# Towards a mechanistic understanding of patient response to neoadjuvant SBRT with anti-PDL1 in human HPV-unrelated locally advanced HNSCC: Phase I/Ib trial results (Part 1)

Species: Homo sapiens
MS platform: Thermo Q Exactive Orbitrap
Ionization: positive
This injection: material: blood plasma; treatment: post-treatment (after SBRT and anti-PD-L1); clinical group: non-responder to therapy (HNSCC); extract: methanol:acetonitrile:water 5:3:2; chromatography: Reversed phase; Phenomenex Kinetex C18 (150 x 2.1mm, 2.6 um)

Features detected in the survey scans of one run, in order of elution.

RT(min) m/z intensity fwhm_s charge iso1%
2.02 191.107 5.0e4 2 - -
2.02 356.293 4.8e4 2 - -
2.02 313.237 4.5e4 6 - -
2.02 246.152 4.4e4 2 - -
2.02 83.076 4.3e4 3 - -
2.02 81.071 3.6e4 2 - -
2.02 281.165 2.9e4 4 - -
2.02 87.045 2.3e4 4 - -
2.02 772.619 2.1e4 4 - -
2.02 221.154 2.1e4 4 - -
2.02 173.154 1.8e4 4 - -
2.02 118.123 1.8e4 3 - -
2.02 750.542 1.8e4 4 - -
2.02 174.149 1.8e4 4 - -
2.02 237.872 1.7e4 2 - -
2.03 83.086 1.7e4 3 - -
2.03 387.253 1.6e4 1 - -
2.04 224.063 1.8e5 2 - -
2.04 454.292 1.4e5 4 1 24
2.04 191.164 1.2e5 2 - -
2.04 273.253 8.5e4 2 - -
2.04 213.146 8.2e4 2 - -
2.04 85.068 6.5e4 2 - -
2.04 233.111 6.0e4 3 - -
2.04 211.169 5.3e4 3 - -
2.04 358.295 4.6e4 3 - -
2.04 115.112 4.5e4 2 - -
2.04 229.180 4.2e4 4 - -
2.04 193.159 4.2e4 3 - -
2.04 575.254 3.1e4 2 - -
2.04 236.222 2.8e4 3 - -
2.04 250.178 2.8e4 3 - -
2.04 351.137 2.7e4 2 - -
2.04 175.148 2.2e4 2 - -
2.04 572.371 2.2e4 2 - -
2.04 528.298 1.8e4 2 - -
2.04 311.221 1.8e4 2 - -
2.04 153.139 1.6e4 4 - -
2.04 354.319 1.6e4 2 - -
2.04 283.190 1.6e4 3 - -
2.04 146.060 1.4e4 2 - -
2.04 269.259 2.3e5 3 1 14
2.04 264.090 1.1e5 3 - -
2.04 109.065 5.0e4 3 - -
2.04 796.523 2.3e4 3 - -
2.04 87.056 1.4e4 3 - -
2.05 268.263 7.7e4 4 1 23
2.05 450.321 7.3e4 2 1 28
2.05 591.318 6.3e4 2 1 31
2.05 177.164 5.7e4 2 - -
2.05 432.310 4.8e4 2 1 42
2.05 195.174 4.1e4 3 - -
2.05 675.271 3.0e4 1 - -
2.05 414.300 2.9e4 2 - -
2.05 248.059 2.3e4 2 - -
2.05 205.143 1.8e4 2 - -
2.05 233.078 1.6e4 2 - -
2.05 237.148 1.2e4 3 - -
2.05 802.624 9.9e3 2 - -
2.06 279.093 1.7e5 2 1 24
2.06 217.105 4.9e4 8 - -
2.06 302.305 3.5e4 2 - -
2.06 777.610 1.1e4 2 - -
2.06 559.260 7.0e4 2 1 34
2.06 251.128 6.9e4 4 - -
2.06 396.311 4.0e4 3 - -
2.06 192.138 3.4e4 2 - -
2.06 463.232 2.2e4 3 - -
2.06 440.337 1.1e4 2 - -
2.06 255.207 1.1e4 3 - -
2.07 593.333 1.1e5 3 1 37
2.07 83.077 7.7e3 3 - -
2.07 213.185 7.7e3 2 - -
2.08 831.569 9.7e3 15 - -
2.08 780.587 7.4e3 3 - -
2.09 146.118 6.4e4 2 - -
2.09 327.008 5.3e4 2 - -
2.09 217.104 4.7e4 2 - -
2.09 329.005 3.9e4 2 - -
2.09 90.977 3.9e4 5 - -
2.09 108.081 3.4e4 2 - -
2.09 83.487 3.4e4 2 - -
2.09 83.041 2.7e4 5 - -
2.09 311.185 2.3e4 2 - -
2.09 270.315 1.6e4 2 - -
2.09 129.139 1.5e4 3 - -
2.09 557.244 1.3e4 2 - -
2.09 100.113 8.1e3 9 - -
2.09 364.357 7.7e3 4 - -
2.09 791.563 7.6e3 2 - -
2.09 716.521 6.5e3 5 - -
2.09 822.598 6.3e3 5 - -
2.09 132.531 6.0e3 4 - -
2.09 748.528 5.7e3 4 - -
2.09 305.222 3.3e4 3 - -
2.09 283.238 3.2e4 2 - -
2.09 422.326 3.1e4 4 - -
2.09 282.279 2.9e4 5 - -
2.09 387.193 2.9e4 3 - -
2.09 300.289 2.4e4 1 - -
2.09 820.583 1.1e4 4 - -
2.09 190.050 1.0e4 3 - -
2.09 118.123 7.2e3 3 - -
2.11 82.640 9.3e3 4 - -
2.12 432.238 1.2e5 4 1 23
2.12 295.190 2.8e4 3 - -
2.12 83.487 2.5e4 2 - -
2.12 119.086 2.3e4 2 - -
2.12 488.300 6.8e3 2 - -
2.12 286.143 2.4e5 3 1 20
2.12 460.269 1.3e5 4 1 37
2.12 304.300 9.2e4 3 1 18
2.12 372.310 5.9e4 3 1 25
2.12 135.081 9.8e3 4 - -
2.12 541.249 9.0e3 2 - -
2.13 250.126 1.9e4 4 - -
2.13 213.196 9.1e3 3 - -
2.13 263.081 7.2e3 2 - -
2.14 225.196 4.4e4 6 1 16
2.14 172.169 2.6e4 3 - -
2.14 281.138 1.9e4 4 - -
2.14 453.167 1.6e4 4 - -
2.14 179.106 7.7e3 3 - -
2.15 415.211 3.1e5 4 1 28
2.15 437.193 4.7e4 4 1 25
2.15 119.086 3.3e4 2 - -
2.15 258.279 2.6e4 3 - -
2.15 585.270 1.9e4 2 1 41
2.15 197.165 1.4e4 3 - -
2.15 299.149 7.3e3 5 - -
2.15 201.185 7.0e3 3 - -
2.15 183.174 4.6e3 3 - -
2.15 212.201 1.8e5 2 1 12
2.15 398.326 4.7e4 4 1 26
2.15 257.303 2.5e4 4 - -
2.16 150.066 1.2e4 3 - -
2.16 499.239 1.1e4 2 - -
2.19 256.300 1.3e5 4 - -
2.19 278.248 2.0e4 3 - -
2.19 325.321 1.7e4 2 - -
2.19 285.206 1.1e4 3 - -
2.19 312.159 1.1e4 2 - -
2.19 149.060 1.0e4 3 - -
2.19 307.188 9.5e3 2 - -
2.19 170.096 8.9e3 6 - -
2.19 183.080 8.9e3 2 - -
2.19 167.154 7.2e3 3 - -
2.20 424.342 2.4e5 2 1 27
2.20 279.206 3.3e4 1 - -
2.20 298.346 1.4e4 2 - -
2.20 296.295 9.6e3 7 - -
2.20 111.117 6.9e3 3 - -
2.20 124.076 6.2e3 3 - -
2.20 137.065 5.6e3 3 - -
2.20 356.069 4.7e3 3 - -
2.20 195.101 1.5e4 2 - -
2.20 228.232 4.9e3 7 - -
2.21 145.986 5.2e3 5 - -
2.22 281.165 2.8e4 5 - -
2.23 132.066 7.0e3 7 - -
2.23 616.176 6.8e3 6 - -
2.24 123.055 1.1e5 5 - -
2.24 113.060 5.5e4 6 - -
2.24 186.185 9.7e3 3 - -
2.24 299.062 8.4e3 6 - -
2.24 279.232 7.7e3 2 - -
2.24 281.052 7.3e3 5 - -
2.24 118.065 7.0e3 3 - -
2.24 315.093 6.8e3 2 - -
2.24 157.080 5.5e3 4 - -
2.24 81.018 5.1e3 4 - -
2.25 544.339 6.9e3 2 - -
2.25 132.085 6.8e3 6 - -
2.25 538.150 6.7e3 2 - -
2.25 87.081 6.5e3 4 - -
2.25 160.080 6.1e3 4 - -
2.25 162.066 5.6e3 3 - -
2.25 102.044 5.0e3 4 - -
2.25 357.066 4.8e3 4 - -
2.26 111.044 6.8e3 4 - -
2.26 125.059 6.5e3 4 - -
2.27 280.263 3.7e4 4 - -
2.27 79.042 5.4e3 5 - -
2.28 267.172 6.6e4 3 - -
2.28 98.985 1.3e4 2 - -
2.28 140.011 1.1e4 2 - -
2.28 228.232 7.1e3 2 - -
2.28 99.045 7.2e3 5 - -
2.29 332.331 4.3e4 3 - -
2.29 235.169 1.4e4 4 - -
2.29 767.576 7.7e3 4 - -
2.30 400.342 1.9e5 3 1 24
2.30 163.075 1.9e4 2 - -
2.30 123.079 1.6e4 6 - -
2.31 200.201 6.8e4 2 - -
2.31 281.247 2.4e4 4 - -
2.31 83.082 1.8e4 5 - -
2.31 147.079 1.1e4 4 - -
2.31 247.096 1.1e4 13 - -
2.31 390.112 9.1e3 6 - -
